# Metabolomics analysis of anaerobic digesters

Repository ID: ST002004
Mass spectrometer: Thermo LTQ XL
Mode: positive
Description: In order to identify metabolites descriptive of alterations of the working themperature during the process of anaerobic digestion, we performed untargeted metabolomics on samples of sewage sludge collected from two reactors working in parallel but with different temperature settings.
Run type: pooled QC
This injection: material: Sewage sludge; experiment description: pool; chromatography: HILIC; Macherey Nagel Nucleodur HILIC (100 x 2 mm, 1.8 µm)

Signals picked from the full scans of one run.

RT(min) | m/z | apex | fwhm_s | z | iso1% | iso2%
7.65 | 435.250 | 1.4e4 | 11 | - | - | -
7.67 | 123.091 | 2.7e5 | 8 | - | - | -
7.67 | 197.164 | 1.5e4 | 7 | - | - | -
7.67 | 653.415 | 1.2e4 | 10 | - | - | -
7.67 | 306.263 | 1.1e4 | 13 | - | - | -
7.68 | 753.435 | 7.0e4 | 21 | - | - | -
7.68 | 359.242 | 4.8e4 | 22 | 2 | 38 | -
7.68 | 289.096 | 2.2e4 | 7 | - | - | -
7.68 | 359.723 | 1.6e4 | 8 | - | - | -
7.68 | 606.368 | 1.1e4 | 16 | - | - | -
7.68 | 166.114 | 1.1e4 | 9 | - | - | -
7.68 | 546.398 | 9.4e3 | 11 | - | - | -
7.68 | 289.112 | 8.2e3 | 8 | - | - | -
7.69 | 359.245 | 2.4e4 | 22 | - | - | -
7.69 | 318.181 | 1.4e4 | 12 | - | - | -
7.69 | 178.124 | 1.1e4 | 4 | - | - | -
7.69 | 358.367 | 9.4e3 | 37 | - | - | -
7.69 | 114.893 | 7.7e3 | 21 | - | - | -
7.71 | 155.154 | 3.8e4 | 15 | - | - | -
7.71 | 380.254 | 2.0e4 | 4 | - | - | -
7.71 | 83.060 | 1.1e4 | 33 | - | - | -
7.72 | 718.369 | 1.1e4 | 6 | - | - | -
7.72 | 331.172 | 9.7e3 | 10 | - | - | -
7.74 | 165.109 | 1.1e5 | 11 | - | - | -
7.74 | 164.106 | 4.4e4 | 19 | - | - | -
7.74 | 81.987 | 2.4e4 | 30 | - | - | -
7.74 | 260.222 | 1.2e4 | 30 | - | - | -
7.75 | 79.989 | 3.6e5 | 32 | - | - | -
7.75 | 246.206 | 1.9e5 | 25 | - | - | -
7.75 | 194.117 | 8.3e3 | 15 | - | - | -
7.75 | 362.211 | 8.1e3 | 24 | - | - | -
7.75 | 127.086 | 7.9e3 | 11 | - | - | -
7.77 | 161.107 | 4.0e4 | 4 | - | - | -
7.77 | 144.080 | 2.4e4 | 6 | - | - | -
7.77 | 717.367 | 2.2e4 | 12 | - | - | -
7.77 | 146.099 | 8.1e3 | 9 | - | - | -
7.77 | 146.094 | 7.5e3 | 14 | - | - | -
7.78 | 696.437 | 3.2e4 | 12 | 1 | 32 | -
7.78 | 438.379 | 9.8e3 | 21 | - | - | -
7.80 | 122.096 | 2.4e4 | 7 | - | - | -
7.80 | 482.404 | 7.7e3 | 10 | - | - | -
7.81 | 178.133 | 9.9e3 | 10 | - | - | -
7.83 | 370.179 | 1.9e4 | 8 | - | - | -
7.83 | 650.396 | 1.0e4 | 10 | - | - | -
7.84 | 287.116 | 1.1e5 | 27 | - | - | -
7.84 | 247.209 | 2.3e4 | 26 | - | - | -
7.84 | 112.895 | 1.9e4 | 5 | - | - | -
7.84 | 146.980 | 1.6e4 | 4 | - | - | -
7.84 | 367.230 | 1.2e4 | 13 | - | - | -
7.86 | 111.091 | 1.4e4 | 12 | - | - | -
7.86 | 247.143 | 1.1e4 | 7 | - | - | -
7.87 | 330.336 | 9.0e3 | 13 | - | - | -
7.89 | 60.044 | 3.7e5 | 4 | - | - | -
7.89 | 344.254 | 3.2e4 | 22 | - | - | -
7.89 | 389.713 | 2.4e4 | 8 | - | - | -
7.89 | 453.344 | 2.4e4 | 4 | - | - | -
7.89 | 370.735 | 1.3e4 | 12 | 2 | 62 | -
7.90 | 379.248 | 3.9e4 | 11 | 2 | 45 | -
7.90 | 740.464 | 2.6e4 | 8 | 1 | 33 | -
7.90 | 761.393 | 1.6e4 | 9 | - | - | -
7.90 | 326.066 | 1.4e4 | 27 | - | - | -
7.90 | 668.407 | 1.4e4 | 13 | - | - | -
7.90 | 232.190 | 1.0e4 | 35 | - | - | -
7.92 | 117.113 | 2.2e4 | 15 | - | - | -
7.92 | 82.970 | 7.6e3 | 12 | - | - | -
7.95 | 165.109 | 1.9e5 | 11 | - | - | -
7.95 | 344.254 | 3.4e4 | 15 | - | - | -
7.95 | 81.987 | 1.5e4 | 13 | - | - | -
7.95 | 281.116 | 9.8e3 | 15 | - | - | -
7.95 | 109.076 | 7.8e3 | 9 | - | - | -
7.96 | 60.044 | 3.6e5 | 7 | - | - | -
7.96 | 164.107 | 7.0e4 | 8 | - | - | -
7.96 | 164.103 | 2.1e4 | 14 | - | - | -
7.96 | 286.107 | 1.9e4 | 18 | - | - | -
7.96 | 286.122 | 1.3e4 | 11 | - | - | -
7.96 | 392.748 | 1.2e4 | 14 | - | - | -
7.96 | 356.352 | 9.0e3 | 17 | - | - | -
7.96 | 145.097 | 8.3e3 | 27 | - | - | -
7.98 | 308.095 | 2.2e4 | 23 | - | - | -
7.98 | 164.118 | 1.7e4 | 22 | - | - | -
7.98 | 164.099 | 1.3e4 | 13 | - | - | -
7.98 | 306.264 | 1.0e4 | 8 | - | - | -
7.98 | 442.327 | 9.9e3 | 14 | - | - | -
7.98 | 225.134 | 9.9e3 | 16 | - | - | -
7.98 | 164.121 | 8.9e3 | 7 | - | - | -
7.98 | 473.322 | 7.6e3 | 7 | - | - | -
7.99 | 411.322 | 1.3e4 | 7 | - | - | -
8.01 | 146.093 | 1.8e4 | 6 | - | - | -
8.01 | 370.331 | 9.2e3 | 7 | - | - | -
8.01 | 189.032 | 8.7e3 | 15 | - | - | -
8.01 | 102.066 | 7.7e3 | 10 | - | - | -
8.01 | 59.047 | 7.6e3 | 33 | - | - | -
8.02 | 401.261 | 6.6e4 | 10 | 2 | 43 | -
8.02 | 263.142 | 3.5e4 | 21 | - | - | -
8.02 | 325.072 | 1.3e4 | 21 | - | - | -
8.02 | 380.300 | 1.2e4 | 12 | - | - | -
8.02 | 387.246 | 1.2e4 | 21 | - | - | -
8.02 | 422.191 | 9.8e3 | 6 | - | - | -
8.04 | 180.138 | 3.4e4 | 5 | - | - | -
8.04 | 500.379 | 2.3e4 | 11 | - | - | -
8.04 | 178.122 | 2.0e4 | 23 | - | - | -
8.04 | 784.490 | 1.8e4 | 8 | - | - | -
8.04 | 204.141 | 1.3e4 | 43 | - | - | -
8.04 | 243.287 | 1.2e4 | 13 | - | - | -
8.04 | 334.274 | 9.7e3 | 6 | - | - | -
8.04 | 167.110 | 8.9e3 | 22 | - | - | -
8.05 | 268.097 | 1.9e4 | 15 | - | - | -
8.05 | 153.089 | 1.2e4 | 8 | - | - | -
8.05 | 171.068 | 1.0e4 | 13 | - | - | -
8.07 | 411.726 | 2.8e4 | 12 | 2 | 41 | -
8.07 | 267.171 | 1.3e4 | 9 | - | - | -
8.07 | 391.284 | 8.6e3 | 21 | - | - | -
8.08 | 402.313 | 1.6e4 | 4 | - | - | -
8.08 | 111.091 | 1.5e4 | 6 | - | - | -
8.08 | 483.312 | 1.4e4 | 10 | 2 | 54 | -
8.08 | 434.240 | 1.3e4 | 15 | - | - | -
8.10 | 472.316 | 2.0e5 | 8 | 2 | 50 | -
8.10 | 453.342 | 1.7e5 | 8 | 2 | 40 | -
8.10 | 523.302 | 1.1e4 | 18 | - | - | -
8.11 | 60.044 | 3.7e5 | 6 | 1 | 2 | -
8.11 | 138.091 | 5.5e4 | 5 | - | - | -
8.11 | 366.202 | 1.1e4 | 27 | - | - | -
8.11 | 304.248 | 1.1e4 | 10 | - | - | -
8.11 | 165.965 | 8.9e3 | 12 | - | - | -
8.13 | 164.106 | 4.9e4 | 8 | - | - | -
8.13 | 286.108 | 2.0e4 | 8 | - | - | -
8.13 | 491.299 | 1.3e4 | 8 | 2 | 57 | -
8.13 | 121.064 | 1.3e4 | 6 | - | - | -
8.13 | 464.333 | 9.1e3 | 6 | - | - | -
8.13 | 146.094 | 8.3e3 | 6 | - | - | -
8.14 | 286.119 | 3.7e4 | 4 | - | - | -
8.14 | 268.103 | 2.1e4 | 28 | - | - | -
8.14 | 100.112 | 1.6e4 | 8 | - | - | -
8.14 | 267.133 | 1.3e4 | 10 | - | - | -
8.14 | 98.975 | 1.1e4 | 8 | - | - | -
8.14 | 81.044 | 1.1e4 | 39 | - | - | -
8.14 | 372.347 | 1.0e4 | 26 | - | - | -
8.16 | 109.076 | 1.8e4 | 15 | - | - | -
8.16 | 409.760 | 1.1e4 | 13 | - | - | -
8.16 | 164.079 | 7.7e3 | 7 | - | - | -
8.17 | 165.109 | 2.1e5 | 4 | - | - | -
8.17 | 287.116 | 1.2e5 | 16 | - | - | -
8.17 | 423.274 | 6.4e4 | 14 | 2 | 54 | -
8.17 | 433.739 | 2.7e4 | 8 | - | - | -
8.17 | 295.165 | 2.3e4 | 23 | - | - | -
8.17 | 424.326 | 1.7e4 | 6 | - | - | -
8.17 | 309.180 | 1.3e4 | 4 | - | - | -
8.17 | 97.076 | 9.9e3 | 40 | - | - | -
8.17 | 123.131 | 8.7e3 | 14 | - | - | -
8.17 | 260.222 | 8.3e3 | 16 | - | - | -
8.19 | 109.076 | 2.0e4 | 18 | - | - | -
8.19 | 434.791 | 1.9e4 | 7 | - | - | -
8.19 | 177.102 | 1.2e4 | 7 | - | - | -
8.19 | 444.203 | 1.0e4 | 15 | - | - | -
8.19 | 232.144 | 9.7e3 | 12 | - | - | -
8.20 | 64.015 | 6.9e4 | 35 | - | - | -
8.20 | 164.118 | 1.2e4 | 4 | - | - | -
8.20 | 415.291 | 1.1e4 | 30 | - | - | -
8.20 | 200.139 | 1.0e4 | 17 | - | - | -
8.20 | 131.162 | 8.7e3 | 9 | - | - | -
8.22 | 376.321 | 1.8e4 | 4 | - | - | -
8.22 | 95.060 | 9.8e3 | 27 | - | - | -
8.22 | 456.804 | 9.4e3 | 8 | - | - | -
8.23 | 281.149 | 1.0e4 | 11 | - | - | -
8.23 | 400.253 | 9.4e3 | 18 | - | - | -
8.23 | 194.526 | 7.6e3 | 13 | - | - | -
8.25 | 165.109 | 2.1e5 | 4 | 1 | 5 | -
8.25 | 409.259 | 2.8e4 | 21 | - | - | -
8.25 | 455.752 | 2.3e4 | 11 | 1 | 35 | -
8.25 | 458.297 | 1.3e4 | 18 | - | - | -
8.26 | 77.071 | 7.8e3 | 14 | - | - | -
8.28 | 445.288 | 7.3e4 | 13 | 2 | 34 | -
8.28 | 153.090 | 1.3e4 | 5 | - | - | -
8.28 | 150.094 | 1.2e4 | 35 | - | - | -
8.28 | 441.307 | 9.9e3 | 12 | - | - | -
8.29 | 249.126 | 1.5e4 | 29 | - | - | -
8.29 | 253.085 | 1.5e4 | 19 | - | - | -
8.29 | 468.353 | 1.2e4 | 5 | - | - | -
8.29 | 456.254 | 1.2e4 | 19 | 2 | 69 | -
8.29 | 155.154 | 8.9e3 | 14 | - | - | -
8.32 | 333.042 | 1.3e5 | 25 | - | - | -
8.32 | 118.086 | 9.5e4 | 39 | - | - | -
8.32 | 202.180 | 4.8e4 | 11 | - | - | -
8.32 | 237.123 | 3.3e4 | 10 | - | - | -
8.32 | 316.223 | 2.4e4 | 13 | - | - | -
8.32 | 164.171 | 2.1e4 | 62 | - | - | -
8.32 | 523.302 | 1.2e4 | 16 | - | - | -
8.32 | 146.099 | 1.0e4 | 29 | - | - | -
8.32 | 167.110 | 9.2e3 | 9 | - | - | -
8.32 | 123.087 | 7.7e3 | 12 | - | - | -
8.34 | 165.109 | 2.3e5 | 5 | - | - | -
8.34 | 467.801 | 3.1e4 | 13 | - | - | -
8.34 | 330.238 | 2.3e4 | 13 | 1 | 27 | -
8.34 | 419.723 | 1.6e4 | 19 | - | - | -
8.34 | 409.761 | 1.2e4 | 7 | - | - | -
8.34 | 468.854 | 8.4e3 | 7 | - | - | -
8.34 | 422.267 | 7.7e3 | 12 | - | - | -
8.35 | 60.044 | 3.5e5 | 8 | - | - | -
8.35 | 370.998 | 2.5e4 | 22 | - | - | -
8.35 | 178.125 | 2.4e4 | 29 | - | - | -
8.35 | 477.765 | 2.4e4 | 19 | - | - | -
8.35 | 146.094 | 2.1e4 | 23 | - | - | -
8.35 | 467.805 | 1.8e4 | 9 | - | - | -
8.35 | 346.233 | 1.7e4 | 18 | - | - | -
8.35 | 490.366 | 1.6e4 | 4 | - | - | -
8.35 | 500.829 | 1.1e4 | 7 | - | - | -
8.37 | 350.068 | 7.2e4 | 28 | - | - | -
8.37 | 685.486 | 1.6e4 | 7 | 1 | 48 | -
8.37 | 293.127 | 1.2e4 | 34 | - | - | -
8.37 | 334.045 | 1.2e4 | 15 | - | - | -
8.38 | 444.280 | 1.4e4 | 13 | - | - | -
8.38 | 335.038 | 1.2e4 | 13 | - | - | -
8.38 | 164.124 | 9.8e3 | 9 | - | - | -
8.40 | 166.106 | 1.4e5 | 49 | - | - | -
8.40 | 164.106 | 7.5e4 | 9 | - | - | -
8.40 | 467.300 | 4.9e4 | 13 | 1 | 26 | -
8.40 | 431.272 | 2.5e4 | 19 | 2 | 46 | -
8.40 | 330.263 | 1.8e4 | 5 | - | - | -
8.40 | 102.074 | 1.4e4 | 16 | - | - | -
8.40 | 488.230 | 1.0e4 | 9 | - | - | -
8.40 | 263.141 | 8.3e3 | 8 | - | - | -
8.41 | 205.097 | 3.2e4 | 12 | - | - | -
8.41 | 441.737 | 1.3e4 | 18 | - | - | -
8.41 | 350.207 | 9.6e3 | 13 | - | - | -
8.43 | 499.778 | 2.8e4 | 13 | - | - | -
8.43 | 114.091 | 1.8e4 | 35 | - | - | -
8.43 | 164.049 | 1.7e4 | 50 | - | - | -
8.43 | 164.140 | 1.5e4 | 29 | - | - | -
8.43 | 188.070 | 1.3e4 | 9 | - | - | -
8.43 | 183.047 | 9.5e3 | 17 | - | - | -
8.43 | 267.133 | 9.3e3 | 12 | - | - | -
8.44 | 164.107 | 8.2e4 | 6 | - | - | -
8.44 | 406.203 | 1.2e4 | 22 | - | - | -
8.44 | 273.030 | 1.1e4 | 25 | - | - | -
8.44 | 372.347 | 1.1e4 | 17 | - | - | -
8.44 | 206.991 | 9.1e3 | 10 | - | - | -
8.44 | 126.127 | 8.4e3 | 13 | - | - | -
8.44 | 107.055 | 8.3e3 | 23 | - | - | -
8.46 | 489.313 | 5.5e4 | 14 | 1 | 18 | -
8.46 | 83.060 | 9.5e3 | 12 | - | - | -
8.47 | 231.170 | 3.3e5 | 13 | 1 | 8 | -
8.47 | 164.115 | 4.5e4 | 26 | - | - | -
8.47 | 453.285 | 2.4e4 | 17 | 2 | 81 | -
8.47 | 326.067 | 1.7e4 | 11 | - | - | -
8.47 | 463.749 | 1.5e4 | 9 | - | - | -
8.47 | 288.117 | 1.4e4 | 18 | - | - | -
8.47 | 180.978 | 7.9e3 | 8 | - | - | -
8.48 | 165.109 | 2.4e5 | 17 | - | - | -
8.48 | 164.120 | 1.8e4 | 7 | - | - | -
8.48 | 359.233 | 1.5e4 | 8 | - | - | -
8.48 | 60.057 | 1.0e4 | 15 | - | - | -
8.48 | 478.267 | 1.0e4 | 23 | - | - | -
8.48 | 528.375 | 9.2e3 | 12 | - | - | -
8.50 | 489.815 | 2.4e4 | 14 | 2 | 40 | -
8.50 | 510.242 | 1.9e4 | 9 | - | - | -
8.50 | 314.280 | 1.9e4 | 5 | - | - | -
8.50 | 336.191 | 9.3e3 | 22 | - | - | -
8.51 | 166.086 | 3.6e5 | 10 | 1 | 6 | -
8.51 | 235.074 | 4.7e4 | 70 | - | - | -
8.51 | 500.279 | 2.5e4 | 10 | - | - | -
8.51 | 449.216 | 1.2e4 | 15 | - | - | -
8.51 | 253.118 | 1.0e4 | 18 | - | - | -
8.51 | 522.843 | 9.5e3 | 8 | - | - | -
8.51 | 254.157 | 7.9e3 | 7 | - | - | -
8.53 | 320.258 | 2.4e4 | 9 | 1 | 31 | -
8.53 | 164.079 | 1.5e4 | 33 | - | - | -
8.53 | 306.264 | 1.2e4 | 27 | - | - | -
8.53 | 609.175 | 8.6e3 | 6 | - | - | -
8.54 | 242.087 | 1.1e4 | 31 | - | - | -
8.54 | 165.115 | 9.6e3 | 8 | - | - | -
8.57 | 521.791 | 1.9e4 | 17 | - | - | -
8.57 | 286.108 | 1.9e4 | 8 | - | - | -
8.57 | 348.290 | 1.6e4 | 10 | - | - | -
8.57 | 120.080 | 1.4e4 | 7 | - | - | -
8.57 | 401.275 | 1.1e4 | 28 | - | - | -
8.57 | 229.154 | 1.1e4 | 21 | - | - | -
8.57 | 138.938 | 8.9e3 | 6 | - | - | -
8.57 | 146.099 | 8.9e3 | 25 | - | - | -
8.59 | 475.801 | 1.9e4 | 5 | - | - | -
8.59 | 206.991 | 1.1e4 | 13 | - | - | -
8.59 | 331.234 | 9.3e3 | 14 | - | - | -
8.59 | 150.094 | 8.2e3 | 10 | - | - | -
8.60 | 511.326 | 5.7e4 | 15 | 2 | 40 | -
8.60 | 485.763 | 1.4e4 | 22 | - | - | -
8.60 | 466.291 | 8.2e3 | 10 | - | - | -
8.62 | 325.069 | 1.1e4 | 13 | - | - | -
8.63 | 60.044 | 3.0e5 | 10 | - | - | -
8.63 | 164.106 | 3.5e4 | 10 | - | - | -
8.63 | 522.292 | 1.8e4 | 11 | - | - | -
8.63 | 81.044 | 9.5e3 | 20 | - | - | -
8.65 | 475.298 | 2.3e4 | 17 | - | - | -
8.65 | 486.264 | 1.1e4 | 11 | - | - | -
8.65 | 508.278 | 1.1e4 | 9 | - | - | -
8.65 | 453.788 | 9.8e3 | 7 | - | - | -
8.65 | 158.153 | 9.8e3 | 7 | - | - | -
8.65 | 609.175 | 7.5e3 | 11 | - | - | -
8.66 | 143.048 | 1.9e4 | 22 | - | - | -
8.66 | 146.094 | 9.3e3 | 7 | - | - | -
8.68 | 302.207 | 3.8e4 | 18 | 1 | 18 | -
8.68 | 497.311 | 2.6e4 | 17 | - | - | -
8.68 | 130.097 | 2.1e4 | 5 | - | - | -
8.68 | 286.122 | 1.6e4 | 5 | - | - | -
8.68 | 60.057 | 1.1e4 | 11 | - | - | -
8.68 | 109.076 | 1.1e4 | 12 | - | - | -
8.68 | 488.306 | 1.0e4 | 18 | - | - | -
8.68 | 200.139 | 1.0e4 | 24 | - | - | -
8.68 | 223.108 | 7.6e3 | 12 | - | - | -
8.69 | 126.021 | 5.0e4 | 24 | - | - | -
8.69 | 316.223 | 2.9e4 | 16 | - | - | -
8.69 | 288.117 | 1.2e4 | 14 | - | - | -
8.69 | 141.005 | 8.2e3 | 16 | - | - | -
8.71 | 533.339 | 3.8e4 | 14 | 2 | 45 | -
8.71 | 543.804 | 2.8e4 | 5 | - | - | -
8.71 | 165.116 | 7.8e3 | 9 | - | - | -
8.72 | 507.776 | 1.3e4 | 20 | - | - | -
8.72 | 73.076 | 9.2e3 | 14 | - | - | -
8.72 | 303.031 | 9.1e3 | 12 | - | - | -
8.72 | 77.071 | 8.4e3 | 29 | - | - | -
8.74 | 519.826 | 1.3e4 | 5 | - | - | -
8.74 | 497.813 | 1.3e4 | 27 | - | - | -
8.75 | 306.263 | 9.5e3 | 40 | - | - | -
8.75 | 98.975 | 8.0e3 | 23 | - | - | -
8.77 | 60.044 | 2.9e5 | 6 | - | - | -
8.77 | 499.383 | 9.8e3 | 6 | - | - | -
8.77 | 83.060 | 8.9e3 | 42 | - | - | -
8.78 | 544.306 | 1.3e4 | 14 | - | - | -
8.80 | 510.318 | 8.1e3 | 5 | - | - | -
8.80 | 183.047 | 8.1e3 | 9 | - | - | -
8.81 | 555.854 | 2.5e4 | 11 | - | - | -
8.81 | 565.818 | 2.0e4 | 22 | 2 | 56 | -
8.81 | 318.202 | 1.6e4 | 23 | - | - | -
8.81 | 529.788 | 1.4e4 | 16 | - | - | -
8.81 | 345.213 | 9.1e3 | 11 | - | - | -
8.81 | 372.347 | 8.5e3 | 5 | - | - | -
8.81 | 540.253 | 7.7e3 | 10 | - | - | -
8.83 | 60.044 | 3.5e5 | 14 | - | - | -
8.83 | 332.218 | 2.3e4 | 37 | - | - | -
8.83 | 576.282 | 1.0e4 | 15 | - | - | -
8.83 | 204.016 | 8.2e3 | 21 | - | - | -
8.84 | 86.096 | 6.6e4 | 22 | - | - | -
8.86 | 286.107 | 3.5e4 | 18 | - | - | -
8.86 | 555.352 | 3.4e4 | 17 | - | - | -
8.86 | 286.120 | 3.2e4 | 8 | - | - | -
8.86 | 153.032 | 2.9e4 | 18 | - | - | -
8.86 | 60.055 | 2.8e4 | 13 | - | - | -
8.86 | 130.108 | 2.5e4 | 6 | - | - | -
8.86 | 325.073 | 2.2e4 | 31 | - | - | -
8.86 | 286.106 | 2.2e4 | 16 | - | - | -
8.86 | 187.036 | 1.2e4 | 10 | - | - | -
8.86 | 56.049 | 9.7e3 | 31 | - | - | -
8.86 | 150.094 | 9.6e3 | 19 | - | - | -
8.87 | 112.896 | 1.5e4 | 24 | - | - | -
8.87 | 237.123 | 1.2e4 | 4 | - | - | -
8.87 | 576.784 | 9.8e3 | 6 | - | - | -
8.87 | 286.098 | 7.8e3 | 8 | - | - | -
8.87 | 95.024 | 7.8e3 | 8 | - | - | -
8.87 | 151.096 | 7.6e3 | 8 | - | - | -
8.89 | 217.154 | 7.3e4 | 8 | 1 | 14 | -
8.89 | 80.993 | 8.8e3 | 26 | - | - | -
8.89 | 81.044 | 7.6e3 | 17 | - | - | -
8.90 | 519.324 | 1.9e4 | 22 | - | - | -
8.90 | 288.117 | 1.5e4 | 15 | - | - | -
8.90 | 114.091 | 1.2e4 | 17 | - | - | -
8.90 | 387.260 | 1.0e4 | 22 | - | - | -
8.92 | 120.966 | 2.0e4 | 19 | - | - | -
8.92 | 153.033 | 1.6e4 | 7 | - | - | -
8.92 | 577.867 | 1.6e4 | 13 | - | - | -
8.92 | 165.965 | 9.5e3 | 36 | - | - | -
8.93 | 268.103 | 2.0e4 | 16 | - | - | -
8.95 | 373.244 | 2.1e4 | 13 | - | - | -
8.95 | 59.047 | 1.4e4 | 40 | - | - | -
8.95 | 598.294 | 9.8e3 | 16 | - | - | -
8.95 | 253.118 | 9.3e3 | 14 | - | - | -
8.95 | 286.129 | 8.9e3 | 11 | - | - | -
8.95 | 269.097 | 8.5e3 | 13 | - | - | -
8.96 | 577.365 | 2.6e4 | 14 | - | - | -
8.96 | 81.987 | 2.6e4 | 22 | - | - | -
8.96 | 587.830 | 2.4e4 | 11 | 2 | 59 | -
8.96 | 541.337 | 2.2e4 | 13 | - | - | -
8.96 | 155.086 | 2.2e4 | 7 | - | - | -
8.96 | 82.970 | 9.2e3 | 11 | - | - | -
8.96 | 129.102 | 9.1e3 | 28 | - | - | -
8.98 | 204.995 | 1.8e4 | 36 | - | - | -
8.98 | 237.123 | 1.8e4 | 8 | - | - | -
8.98 | 139.050 | 1.2e4 | 17 | - | - | -
8.98 | 303.031 | 8.3e3 | 11 | - | - | -
8.99 | 273.030 | 8.7e3 | 12 | - | - | -
9.01 | 541.839 | 1.4e4 | 12 | - | - | -
9.04 | 455.347 | 2.1e4 | 34 | - | - | -
9.04 | 411.322 | 1.3e4 | 27 | - | - | -
9.04 | 199.180 | 9.1e3 | 52 | - | - | -
9.04 | 563.851 | 8.0e3 | 19 | - | - | -
9.05 | 158.996 | 5.2e4 | 26 | - | - | -
9.05 | 551.802 | 1.6e4 | 16 | - | - | -
9.07 | 599.379 | 2.6e4 | 19 | 2 | 68 | -
9.07 | 609.844 | 1.6e4 | 12 | 2 | 115 | -
9.07 | 182.031 | 1.2e4 | 23 | - | - | -
9.08 | 165.109 | 9.0e4 | 13 | - | - | -
9.08 | 136.940 | 7.4e4 | 30 | - | - | -
9.08 | 269.101 | 7.8e3 | 9 | - | - | -
